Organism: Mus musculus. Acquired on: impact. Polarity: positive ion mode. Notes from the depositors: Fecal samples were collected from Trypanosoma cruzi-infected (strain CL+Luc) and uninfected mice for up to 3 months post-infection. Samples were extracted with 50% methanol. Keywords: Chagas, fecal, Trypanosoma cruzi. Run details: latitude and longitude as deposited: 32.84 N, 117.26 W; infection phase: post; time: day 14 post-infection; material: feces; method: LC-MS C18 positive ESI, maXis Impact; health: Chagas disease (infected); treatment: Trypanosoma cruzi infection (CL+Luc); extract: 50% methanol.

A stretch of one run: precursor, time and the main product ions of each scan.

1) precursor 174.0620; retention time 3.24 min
[
91.060;9
104.054;7
105.049;3
117.063;6
118.069;8
128.055;100
129.051;13
132.049;33
146.064;72
147.069;6
]

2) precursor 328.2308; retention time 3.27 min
[
70.071;20
72.087;41
84.086;9
86.102;100
103.059;5
110.077;17
116.076;10
119.054;6
120.085;23
129.106;9
130.071;7
130.090;10
132.106;5
136.079;14
143.122;15
146.065;8
147.117;12
158.098;7
159.100;5
169.138;33
171.118;10
175.122;12
182.055;15
185.169;67
197.132;8
201.128;5
208.032;14
213.162;6
215.145;6
229.159;9
231.174;20
259.144;9
263.178;6
266.036;6
276.171;7
312.011;6
]

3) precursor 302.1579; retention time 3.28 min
[
70.071;7
86.102;4
110.076;4
114.059;7
116.075;8
120.084;4
125.075;3
130.070;13
130.092;3
132.085;38
133.090;5
142.069;9
144.084;9
159.096;100
160.098;12
170.064;16
172.079;3
184.090;4
186.108;8
214.101;4
231.124;11
257.109;3
285.126;5
]

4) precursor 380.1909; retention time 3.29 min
[
72.087;15
84.087;5
86.102;17
110.076;100
111.079;5
120.086;64
129.107;7
130.090;7
136.080;17
138.070;7
146.064;9
147.117;7
149.064;5
156.080;7
159.096;13
166.091;54
167.091;7
169.101;10
173.133;7
175.091;11
178.138;32
187.111;23
200.074;16
215.106;11
221.098;10
223.159;52
235.111;13
243.091;11
244.095;11
246.079;13
251.153;16
252.112;5
263.107;7
281.116;15
336.196;8
378.156;6
]

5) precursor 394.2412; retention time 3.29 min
[
70.071;20
72.087;45
84.087;23
86.102;100
91.061;10
110.076;50
120.085;52
129.108;33
130.070;12
130.092;27
136.081;46
143.120;10
146.065;18
147.118;23
156.081;12
159.096;18
165.058;20
166.088;18
175.123;13
182.085;18
183.117;11
183.154;9
185.169;58
188.073;11
195.095;13
199.114;10
201.129;31
216.091;38
217.096;9
240.091;16
246.100;11
276.137;15
277.117;10
279.136;30
295.171;9
300.115;22
]

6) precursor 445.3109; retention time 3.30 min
[
70.071;13
72.088;13
86.102;98
110.076;26
120.085;43
129.107;12
130.091;8
132.108;8
136.080;16
147.117;9
156.082;8
159.094;7
169.136;7
175.122;7
177.060;7
183.119;9
185.170;100
186.129;6
186.172;15
187.112;9
187.148;12
197.133;10
199.184;18
201.127;10
213.091;9
213.163;44
214.054;7
214.166;8
215.144;23
227.180;8
229.158;15
232.063;6
233.153;31
235.112;15
243.139;9
263.141;7
]

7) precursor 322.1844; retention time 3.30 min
[
70.071;16
72.088;33
84.086;24
86.102;43
104.058;50
105.074;9
107.091;10
110.076;44
120.086;100
121.088;9
122.068;10
129.107;28
130.091;13
131.059;8
132.088;11
132.107;39
134.067;9
136.081;20
143.123;35
144.052;8
147.116;12
156.081;11
158.092;10
159.092;9
159.119;13
164.111;60
165.115;14
166.090;31
167.096;10
170.064;9
177.105;13
189.074;9
189.124;23
202.112;11
223.111;9
320.198;18
]

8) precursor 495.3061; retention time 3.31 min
[
84.086;8
98.102;6
100.080;15
110.076;7
112.117;25
113.075;5
116.075;4
120.086;9
129.143;17
136.081;14
155.122;36
156.126;5
169.137;7
171.153;8
187.148;11
202.086;7
213.094;7
225.095;28
226.097;6
229.205;10
230.081;8
253.090;12
271.101;9
279.137;5
324.163;8
350.177;16
368.188;6
421.214;38
422.218;13
438.241;5
452.257;28
453.260;9
466.272;100
467.274;33
478.272;41
479.276;17
]

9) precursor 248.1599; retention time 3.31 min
[
70.071;3
84.087;17
91.060;12
103.059;8
104.067;4
107.053;11
110.078;7
112.117;24
113.077;10
119.053;6
120.061;10
120.085;4
129.144;5
131.054;9
141.073;4
154.082;4
155.122;64
156.125;4
163.044;3
179.089;10
182.075;5
197.065;6
197.100;5
197.131;3
207.083;4
210.071;15
211.078;5
225.095;100
226.097;13
229.205;5
]

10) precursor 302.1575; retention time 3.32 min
[
70.071;3
84.086;4
86.102;5
110.076;5
114.060;10
116.076;7
120.087;3
125.076;5
130.070;17
130.092;3
132.085;37
142.071;7
144.085;10
159.096;100
160.080;4
160.099;9
170.065;18
175.125;3
231.122;5
285.126;4
]

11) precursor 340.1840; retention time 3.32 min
[
70.070;18
84.050;9
84.086;21
85.034;100
86.102;87
105.074;24
106.073;9
107.054;12
110.076;63
116.075;54
119.053;18
120.086;46
129.107;18
130.070;14
130.089;17
132.086;14
133.069;81
136.080;44
144.108;22
147.118;17
151.080;23
156.079;15
159.095;21
161.065;22
163.091;12
173.132;15
175.120;11
178.128;12
181.104;11
199.183;27
235.100;24
235.132;9
244.173;13
253.096;11
263.095;9
340.181;44
]

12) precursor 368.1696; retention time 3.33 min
[
72.087;26
74.066;14
84.086;7
86.102;14
110.076;61
120.085;63
121.087;6
128.112;31
129.109;10
130.070;20
130.088;6
132.086;26
136.080;25
138.095;7
142.071;6
144.086;32
147.117;9
155.121;7
156.081;15
158.099;5
159.096;100
160.081;7
160.100;13
162.060;22
166.090;59
167.097;5
170.065;14
173.133;29
183.117;5
201.127;10
221.131;12
225.104;5
249.126;6
267.138;26
324.231;18
351.137;6
]
